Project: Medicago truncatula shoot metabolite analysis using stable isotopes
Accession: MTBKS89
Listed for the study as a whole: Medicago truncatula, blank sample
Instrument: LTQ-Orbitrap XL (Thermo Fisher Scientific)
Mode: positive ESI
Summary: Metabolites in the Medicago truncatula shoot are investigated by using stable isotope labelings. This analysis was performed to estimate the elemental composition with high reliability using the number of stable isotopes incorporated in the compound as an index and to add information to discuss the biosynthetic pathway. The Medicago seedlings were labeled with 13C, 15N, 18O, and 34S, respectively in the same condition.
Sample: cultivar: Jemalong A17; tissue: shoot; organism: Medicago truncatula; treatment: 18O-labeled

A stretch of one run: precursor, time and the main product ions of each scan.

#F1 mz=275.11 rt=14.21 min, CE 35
[130.92,141] [145.08,218] [157.01,201] [162.93,84] [173.12,93] [177.02,94] [185.15,90] [186.20,85] [186.96,191] [196.15,251] [197.11,187] [215.26,141] [229.24,136] [230.50,337] [231.13,1000] [243.25,145] [245.12,77] [247.22,112] [248.44,203] [249.25,83] [255.08,83] [256.53,97] [257.23,878] [258.22,175] [259.17,86] [260.21,197] [261.15,130] [265.88,84].

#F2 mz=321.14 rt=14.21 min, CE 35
[157.14,51] [159.17,1000] [162.11,45] [171.25,102] [185.18,118] [199.03,54] [201.18,77] [229.17,63] [231.21,45] [257.03,75] [261.19,129] [262.34,56] [274.96,306] [277.22,85] [278.43,46] [284.93,55] [292.20,48] [293.11,88] [298.20,68] [299.33,44] [301.09,58] [302.23,112] [303.23,425] [304.33,101] [306.53,44] [311.34,51] [312.34,91] [321.28,59].

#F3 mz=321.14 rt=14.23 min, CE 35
[159.11,1000] [162.08,58] [171.20,123] [185.28,47] [201.26,66] [203.18,36] [229.17,42] [230.06,37] [233.35,34] [235.14,50] [261.17,103] [274.41,61] [275.16,256] [276.14,38] [277.26,59] [278.92,41] [285.04,59] [293.19,95] [298.00,42] [299.00,49] [301.34,43] [302.57,60] [303.26,303] [304.20,72] [306.51,35] [311.72,44] [312.53,114] [315.20,50].

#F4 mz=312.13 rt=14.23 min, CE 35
[231.14,36] [248.96,1000] [294.79,239].

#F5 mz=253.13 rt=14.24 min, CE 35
[91.04,31] [112.00,596] [120.05,93] [128.17,42] [149.18,58] [150.10,1000] [175.11,42] [192.09,128] [193.13,479] [194.10,110] [207.11,32] [209.16,77] [211.23,66] [224.14,37] [225.22,51] [235.12,606] [236.13,715] [244.03,30].

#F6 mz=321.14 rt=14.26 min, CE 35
[120.02,62] [125.12,40] [142.97,160] [156.21,67] [158.05,74] [159.10,285] [160.17,48] [171.17,52] [173.17,79] [199.10,77] [201.16,42] [217.13,256] [235.25,75] [250.78,78] [261.15,82] [262.10,43] [268.42,50] [269.06,54] [275.10,183] [276.13,76] [278.19,47] [279.12,55] [287.09,214] [292.80,47] [302.14,124] [303.19,146] [304.17,175] [305.01,1000].

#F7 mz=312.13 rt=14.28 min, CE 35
[231.12,43] [248.99,1000] [294.81,231].

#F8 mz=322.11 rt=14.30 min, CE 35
[142.97,104] [250.89,43] [268.86,37] [286.92,142] [303.56,32] [304.91,1000] [305.99,46].

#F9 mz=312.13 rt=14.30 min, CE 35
[231.21,54] [248.45,168] [249.06,1000] [266.05,36] [294.72,329].

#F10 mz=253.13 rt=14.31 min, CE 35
[91.03,159] [111.54,60] [112.15,578] [120.09,38] [128.09,53] [149.09,61] [150.10,1000] [162.91,56] [175.23,56] [192.20,156] [193.13,530] [194.12,67] [195.11,50] [207.05,49] [208.27,54] [209.11,110] [210.21,62] [211.14,79] [217.17,34] [223.25,35] [224.26,59] [225.19,118] [229.90,65] [235.13,655] [236.14,763] [244.10,63].

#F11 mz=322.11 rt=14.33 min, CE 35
[125.01,33] [143.09,124] [250.80,48] [268.92,53] [286.89,153] [304.33,208] [304.95,1000] [306.06,92].

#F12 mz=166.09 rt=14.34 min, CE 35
[120.06,1000] [124.01,41] [148.19,39] [149.05,343].

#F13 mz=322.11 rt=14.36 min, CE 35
[143.01,143] [250.96,40] [268.92,54] [286.99,149] [304.35,228] [304.96,1000] [305.93,40].

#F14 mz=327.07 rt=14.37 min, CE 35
[103.07,219] [142.96,55] [146.97,551] [165.07,1000] [185.06,860] [203.17,73] [223.12,228] [250.90,55] [255.04,76] [267.23,129] [279.15,45] [280.70,83] [281.35,235] [282.58,105] [283.23,450] [284.16,88] [286.01,54] [290.41,51] [291.21,61] [297.15,70] [298.90,172] [307.28,94] [308.27,141] [309.22,417] [310.07,177] [312.90,45] [317.92,149] [327.23,51].

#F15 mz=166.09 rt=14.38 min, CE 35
[120.04,1000] [124.02,39] [149.13,196].

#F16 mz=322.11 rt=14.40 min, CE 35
[143.03,111] [250.89,42] [268.90,47] [286.91,124] [304.87,1000] [305.98,49].

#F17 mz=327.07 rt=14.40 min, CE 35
[102.99,188] [147.03,625] [164.03,146] [165.13,943] [185.10,1000] [202.99,78] [223.24,154] [225.25,121] [251.06,71] [267.03,178] [270.20,64] [271.56,87] [272.27,63] [280.19,120] [281.22,256] [283.14,546] [284.26,185] [285.61,109] [291.13,102] [298.97,118] [306.12,103] [307.18,109] [308.32,247] [309.20,597] [310.14,128] [314.96,65] [317.27,137] [318.13,127].

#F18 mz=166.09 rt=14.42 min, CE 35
[120.07,1000] [149.04,79].

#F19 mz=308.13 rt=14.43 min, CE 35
[111.05,948] [145.13,36] [160.20,38] [163.07,43] [237.12,68] [255.02,1000] [261.09,71] [263.23,109] [267.04,31] [272.33,98] [272.95,783] [289.14,116] [290.73,197].

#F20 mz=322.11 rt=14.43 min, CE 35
[143.01,112] [160.06,31] [250.88,41] [269.19,37] [286.91,120] [304.84,1000].

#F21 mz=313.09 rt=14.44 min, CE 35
[203.06,1000] [295.21,38].

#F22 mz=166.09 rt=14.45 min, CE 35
[120.06,1000] [124.05,38] [149.02,76].

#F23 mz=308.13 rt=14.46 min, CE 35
[111.13,866] [160.24,54] [163.00,38] [237.10,55] [255.01,1000] [261.22,43] [262.44,36] [263.17,125] [272.19,53] [272.93,838] [289.13,84] [290.82,151].

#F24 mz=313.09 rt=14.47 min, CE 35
[203.06,1000].

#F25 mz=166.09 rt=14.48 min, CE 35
[120.08,1000] [149.10,46].

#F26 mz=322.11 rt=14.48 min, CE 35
[143.01,105] [159.98,57] [205.11,32] [207.05,39] [268.75,41] [276.04,50] [277.19,35] [287.04,82] [303.48,53] [304.82,1000].

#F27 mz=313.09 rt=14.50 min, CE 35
[203.14,1000] [295.19,39].

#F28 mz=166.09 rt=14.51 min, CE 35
[120.07,1000] [149.06,59].

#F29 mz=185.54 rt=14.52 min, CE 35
[111.07,206] [130.52,91] [139.28,67] [141.08,47] [143.03,32] [144.00,173] [157.15,58] [165.16,1000] [167.14,164] [168.23,54] [173.86,448].

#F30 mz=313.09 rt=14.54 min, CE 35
[203.16,1000] [267.08,33] [294.51,34] [295.21,69].

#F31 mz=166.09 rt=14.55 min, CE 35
[120.07,1000] [149.04,46].

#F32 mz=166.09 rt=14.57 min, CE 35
[120.04,1000] [149.09,57].

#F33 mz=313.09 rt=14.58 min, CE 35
[203.08,1000] [209.03,46] [267.04,78] [269.15,97] [271.16,39] [271.92,44] [285.30,36] [295.15,191] [296.24,62] [299.24,37] [303.46,34] [304.34,82] [305.25,164].

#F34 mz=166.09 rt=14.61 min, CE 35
[120.05,1000] [149.06,58].

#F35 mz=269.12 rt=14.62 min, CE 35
[112.19,32] [113.16,61] [124.09,32] [191.17,67] [209.16,1000] [210.14,200] [223.11,36] [227.08,41] [228.16,30] [235.19,30] [241.14,34] [251.22,381] [252.18,582] [253.99,32] [255.28,39].

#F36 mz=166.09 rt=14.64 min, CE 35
[120.05,1000] [148.97,48].

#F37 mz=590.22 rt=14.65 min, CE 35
[227.22,87] [244.25,161] [329.23,373] [346.11,92] [347.14,148] [457.68,43] [458.30,328] [476.24,58] [555.28,82] [572.27,532] [573.25,1000].

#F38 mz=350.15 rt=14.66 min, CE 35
[330.19,1000] [332.21,50].

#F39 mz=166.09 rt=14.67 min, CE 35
[120.07,1000] [121.14,81] [125.95,109] [144.54,41] [149.07,53].

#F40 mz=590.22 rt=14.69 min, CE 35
[226.13,45] [227.10,92] [244.19,124] [329.28,401] [346.20,81] [347.16,137] [458.28,432] [476.42,35] [554.25,31] [555.22,106] [572.25,487] [573.23,1000].

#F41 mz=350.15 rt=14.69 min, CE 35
[330.16,1000] [332.15,79] [341.04,46].

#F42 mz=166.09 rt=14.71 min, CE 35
[120.05,1000] [121.08,76] [125.88,30] [149.08,40].

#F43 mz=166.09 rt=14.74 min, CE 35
[120.06,1000] [121.09,75] [149.10,62].

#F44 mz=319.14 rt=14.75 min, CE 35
[148.03,49] [157.09,1000] [185.02,33] [187.11,44] [188.24,40] [203.18,38] [254.97,39] [261.37,41] [262.93,65] [273.02,144] [274.28,34] [275.29,199] [277.30,59] [283.36,54] [287.29,54] [289.10,45] [290.24,37] [291.24,35] [295.78,31] [301.21,308] [302.20,52] [304.36,56] [308.98,38] [309.96,69] [310.64,61] [319.46,44].

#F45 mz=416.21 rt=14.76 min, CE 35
[145.05,44] [163.04,240] [180.51,72] [181.14,46] [218.89,181] [235.09,70] [236.42,108] [237.04,242] [289.01,55] [325.07,1000] [342.74,139] [370.12,72] [371.14,60] [380.99,39] [398.32,252] [398.95,191].

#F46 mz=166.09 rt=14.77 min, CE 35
[120.05,1000] [121.09,86] [148.85,53].

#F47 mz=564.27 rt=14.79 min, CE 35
[166.05,1000] [325.15,62] [435.31,32].

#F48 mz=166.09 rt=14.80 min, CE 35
[120.05,1000] [121.04,61] [149.02,36].

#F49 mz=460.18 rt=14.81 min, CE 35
[166.08,1000] [440.07,40] [442.20,44].

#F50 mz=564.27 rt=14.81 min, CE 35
[166.11,1000] [325.05,53] [399.12,70] [490.14,42].

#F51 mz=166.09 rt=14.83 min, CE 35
[120.04,1000] [121.05,75] [149.02,42].
